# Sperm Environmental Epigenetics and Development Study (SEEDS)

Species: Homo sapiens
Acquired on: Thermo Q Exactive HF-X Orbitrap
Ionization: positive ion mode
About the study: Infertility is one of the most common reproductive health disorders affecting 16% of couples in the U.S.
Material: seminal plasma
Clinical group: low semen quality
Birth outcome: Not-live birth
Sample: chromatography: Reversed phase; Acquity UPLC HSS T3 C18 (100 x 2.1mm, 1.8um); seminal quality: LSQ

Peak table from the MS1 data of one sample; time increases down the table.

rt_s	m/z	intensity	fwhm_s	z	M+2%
314	829.1991	2.2e6	8	-	-
314	380.5437	2.1e6	6	3	-
314	592.4288	1.3e6	6	-	-
314	829.3992	1.2e6	8	-	-
314	277.2197	1.1e6	4	-	-
314	217.0158	4.2e5	61	-	-
314	239.1059	3.6e5	49	-	-
314	151.0731	3.4e5	23	-	-
315	132.1021	1.3e7	6	1	-
315	443.1377	9.7e6	4	-	-
315	828.9981	4.5e6	8	-	-
315	130.0501	2.6e6	6	-	-
315	114.0551	1.8e6	9	-	-
315	592.1427	1.7e6	6	-	-
315	349.1133	1.4e6	4	-	-
315	817.2451	1.0e6	6	-	-
315	519.5787	9.4e5	14	-	-
315	119.0898	3.8e5	116	-	-
315	181.0021	3.8e5	141	-	-
315	166.9888	3.7e5	58	-	-
317	522.6599	1.6e7	5	-	-
317	617.1170	3.2e6	4	-	-
317	616.9165	2.0e6	4	-	-
317	617.3178	1.9e6	4	-	-
317	693.8390	9.5e5	8	-	-
317	138.0547	3.6e5	22	-	-
318	182.0812	7.3e5	9	-	-
320	132.9584	1.3e7	11	-	-
320	499.7577	1.0e7	5	-	-
320	268.2145	2.2e6	6	2	-
320	408.1768	9.3e5	6	-	-
320	113.1074	3.5e5	20	-	-
322	139.0731	1.4e7	9	-	-
322	134.9966	1.2e7	14	-	-
322	482.8563	2.7e6	5	-	-
322	124.0735	9.1e5	36	-	-
322	519.9129	5.8e5	16	-	-
323	166.9850	6.2e6	8	-	-
323	649.3386	3.6e6	5	-	-
323	590.1110	2.2e6	6	-	-
323	590.3114	1.7e6	6	-	-
323	589.9104	1.6e6	5	-	-
323	492.0942	9.3e5	5	-	-
323	163.0391	4.5e5	72	-	-
325	661.5916	6.2e6	6	-	-
325	529.6752	4.5e6	6	-	-
325	661.3408	4.2e6	5	2	-
325	529.2739	4.1e6	6	-	-
325	197.0059	4.1e5	11	-	-
325	186.0763	3.7e5	13	-	-
326	109.0649	1.6e6	8	-	-
326	95.0492	1.4e6	10	-	-
326	463.3839	1.3e6	6	-	-
326	680.5451	6.6e5	5	-	-
326	129.0535	4.1e5	25	-	-
326	103.0754	3.4e5	28	-	-
328	648.1345	1.5e7	6	1	-
328	648.7361	1.3e7	6	-	-
328	540.4472	1.2e7	8	3	-
328	540.6143	1.2e7	6	-	-
328	648.9367	6.9e6	6	-	-
328	540.2800	6.9e6	8	2	-
328	810.1675	6.0e6	8	2	-
328	809.9168	4.2e6	6	2	-
328	540.9485	3.1e6	6	-	-
328	463.5271	1.0e6	6	-	-
330	434.5366	2.8e6	5	-	-
330	183.0994	5.3e5	9	-	-
331	132.9584	1.3e7	8	-	-
331	134.9966	1.2e7	8	-	-
331	118.9791	9.1e6	133	-	-
333	422.2014	1.1e7	5	-	-
333	520.2698	6.1e5	11	-	-
333	127.0867	5.4e5	9	-	-
333	197.0050	3.7e5	25	-	-
334	258.1700	5.5e6	5	-	-
334	622.7234	7.6e5	6	-	-
336	120.0809	1.4e7	6	-	-
336	748.1259	8.6e6	6	-	-
336	166.0864	4.9e6	6	-	-
336	650.0860	7.1e5	6	-	-
336	167.0680	6.6e5	25	-	-
336	121.0650	3.4e5	12	-	-
339	621.3242	1.7e7	6	-	-
339	621.0735	1.3e7	8	2	-
339	497.2607	9.5e6	6	-	-
339	497.0601	6.9e6	8	-	-
339	497.4612	6.6e6	5	-	-
339	621.8255	5.3e6	8	-	-
339	648.5322	4.0e6	6	-	-
339	648.7328	3.3e6	8	-	-
339	497.6617	3.1e6	5	-	-
339	259.2093	2.9e6	9	2	-
339	648.9333	1.6e6	8	-	-
339	828.4313	1.5e6	6	-	-
339	497.8622	1.2e6	5	-	-
339	540.9457	6.5e5	6	-	-
339	517.4119	6.2e5	12	-	-
339	227.9747	3.4e5	14	-	-
340	173.0289	1.8e7	6	-	-
